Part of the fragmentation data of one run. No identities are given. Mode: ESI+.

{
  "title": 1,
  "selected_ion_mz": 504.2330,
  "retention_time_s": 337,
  "peaks": [[120.083,0.15],[126.091,0.10],[166.084,0.10],[178.082,0.14],[180.107,0.15],[197.126,0.13],[234.153,0.10],[271.111,0.11],[273.121,0.25],[299.149,0.11],[303.167,0.13],[307.142,0.11],[309.086,0.10],[311.064,0.11],[317.144,0.11],[331.125,0.17],[335.148,0.10],[345.143,1.00],[346.151,0.99],[347.149,0.31],[410.203,0.12],[441.707,0.11]]
}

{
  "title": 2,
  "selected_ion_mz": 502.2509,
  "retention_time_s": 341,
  "peaks": [[109.068,0.14],[136.931,0.14],[164.070,0.17],[180.102,0.17],[187.142,0.14],[271.108,0.13],[273.125,0.14],[283.136,0.16],[295.066,0.13],[313.025,0.15],[313.120,0.13],[327.134,0.15],[331.124,0.23],[332.131,0.15],[333.141,0.18],[335.078,0.13],[337.147,0.18],[345.144,1.00],[346.150,0.51],[363.150,0.13],[470.232,0.23],[471.227,0.13]]
}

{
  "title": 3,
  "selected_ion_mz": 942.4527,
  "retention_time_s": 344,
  "peaks": [[125.072,0.23],[159.092,0.34],[160.095,0.32],[242.148,0.81],[243.130,0.63],[256.139,0.42],[257.139,0.24],[260.157,0.65],[261.154,0.32],[284.138,0.80],[301.163,0.36],[412.194,0.78],[510.200,0.28],[526.266,0.48],[543.289,0.95],[544.291,0.32],[609.249,0.23],[680.338,0.22],[708.335,0.29],[807.394,1.00],[808.396,0.55],[809.407,0.27]]
}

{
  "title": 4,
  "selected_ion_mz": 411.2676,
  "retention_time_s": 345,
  "peaks": [[105.069,0.03],[126.090,0.04],[140.108,0.04],[161.069,0.04],[162.086,0.04],[165.045,0.04],[200.010,0.05],[239.075,0.04],[241.049,0.03],[257.090,0.04],[274.101,0.05],[288.117,0.06],[291.121,0.04],[295.113,0.04],[331.140,0.04],[338.151,0.04],[349.102,0.04],[349.314,0.04],[351.245,0.10],[357.197,0.04],[359.236,0.05],[411.269,1.00]]
}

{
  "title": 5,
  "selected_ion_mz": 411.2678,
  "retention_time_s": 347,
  "peaks": [[120.082,0.07],[130.063,0.07],[148.075,0.05],[170.060,0.04],[171.035,0.05],[207.154,0.04],[228.097,0.04],[237.137,0.07],[246.128,0.06],[248.046,0.06],[258.114,0.04],[259.087,0.04],[272.082,0.04],[289.079,0.05],[291.207,0.05],[339.212,0.05],[341.237,0.05],[342.331,0.04],[347.125,0.04],[350.106,0.04],[351.248,0.11],[411.267,1.00]]
}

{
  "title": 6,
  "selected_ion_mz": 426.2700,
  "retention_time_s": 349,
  "peaks": [[118.063,0.21],[122.094,0.21],[126.092,0.12],[133.089,0.13],[147.078,0.12],[155.088,0.12],[180.100,0.20],[180.127,0.20],[190.085,0.13],[226.152,0.12],[240.287,0.12],[252.107,0.15],[272.146,0.16],[300.184,0.22],[301.190,1.00],[302.188,0.23],[305.134,0.12],[320.158,0.12],[339.300,0.12],[351.166,0.56],[424.272,0.13],[426.272,0.66]]
}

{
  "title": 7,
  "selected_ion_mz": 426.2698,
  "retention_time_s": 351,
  "peaks": [[117.073,0.15],[117.109,0.13],[122.097,0.17],[128.062,0.13],[136.121,0.14],[169.107,0.17],[190.085,0.37],[201.098,0.15],[226.173,0.13],[231.117,0.15],[235.130,0.13],[269.102,0.13],[272.148,0.14],[276.092,0.14],[296.142,0.15],[300.189,0.18],[301.187,1.00],[302.190,0.36],[308.053,0.14],[351.169,0.57],[361.106,0.14],[426.273,0.63]]
}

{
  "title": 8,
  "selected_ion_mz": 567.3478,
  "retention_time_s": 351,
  "peaks": [[126.086,0.09],[150.090,0.08],[153.048,0.09],[166.086,0.09],[257.160,0.13],[273.166,0.10],[285.154,0.20],[293.188,0.09],[296.096,0.08],[299.169,0.28],[300.179,0.53],[301.186,0.18],[315.167,0.16],[422.244,0.15],[424.255,1.00],[424.320,0.12],[425.260,0.24],[442.266,0.11],[547.313,0.10],[549.339,0.42],[550.339,0.32],[565.325,0.12]]
}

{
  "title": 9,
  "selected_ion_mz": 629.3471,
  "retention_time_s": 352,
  "peaks": [[120.081,0.14],[123.043,0.16],[126.091,0.16],[150.094,0.19],[166.084,0.38],[167.088,0.16],[168.099,0.37],[180.102,0.17],[182.080,0.25],[184.095,0.22],[185.095,0.23],[195.087,0.14],[285.152,0.15],[291.167,0.44],[303.165,1.00],[304.174,0.19],[309.176,0.22],[321.181,0.31],[359.151,0.15],[413.204,0.17],[466.227,0.26],[594.334,0.15]]
}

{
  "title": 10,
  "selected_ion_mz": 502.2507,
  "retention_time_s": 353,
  "peaks": [[127.092,0.29],[144.072,0.22],[145.100,0.28],[166.066,0.21],[177.106,0.25],[180.100,0.33],[194.080,0.37],[212.104,0.19],[272.109,0.22],[287.133,0.20],[331.119,0.21],[343.134,0.22],[345.145,0.63],[347.155,1.00],[348.159,0.50],[359.157,0.38],[378.150,0.20],[392.078,0.22],[393.276,0.21],[437.262,0.19],[484.241,0.41],[502.253,0.25]]
}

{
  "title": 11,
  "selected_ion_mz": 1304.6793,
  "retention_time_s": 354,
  "peaks": [[167.117,0.30],[309.188,0.32],[318.138,0.28],[323.165,0.26],[331.175,0.29],[438.232,0.44],[439.229,0.37],[535.276,0.63],[536.284,0.45],[614.320,0.52],[632.340,0.43],[633.327,0.29],[729.377,1.00],[730.393,0.74],[850.442,0.45],[871.137,0.26],[876.456,0.44],[887.924,0.26],[888.444,0.27],[1136.609,0.30],[1172.608,0.35],[1173.593,0.25]]
}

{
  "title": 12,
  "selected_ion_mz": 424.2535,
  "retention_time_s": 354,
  "peaks": [[89.983,0.09],[130.067,0.09],[139.040,0.09],[141.180,0.09],[162.092,0.09],[166.129,0.09],[193.046,0.09],[225.128,0.12],[227.112,0.11],[241.101,0.10],[241.165,0.13],[253.066,0.09],[256.119,0.12],[264.110,0.09],[285.157,0.35],[299.169,0.21],[300.179,1.00],[301.187,0.40],[314.041,0.09],[323.069,0.09],[351.166,0.12],[415.948,0.09]]
}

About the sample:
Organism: Homo sapiens
Instrument: maXis
Study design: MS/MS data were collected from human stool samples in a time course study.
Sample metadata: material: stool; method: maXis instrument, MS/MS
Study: Human Stool Study from Human Stool
MassIVE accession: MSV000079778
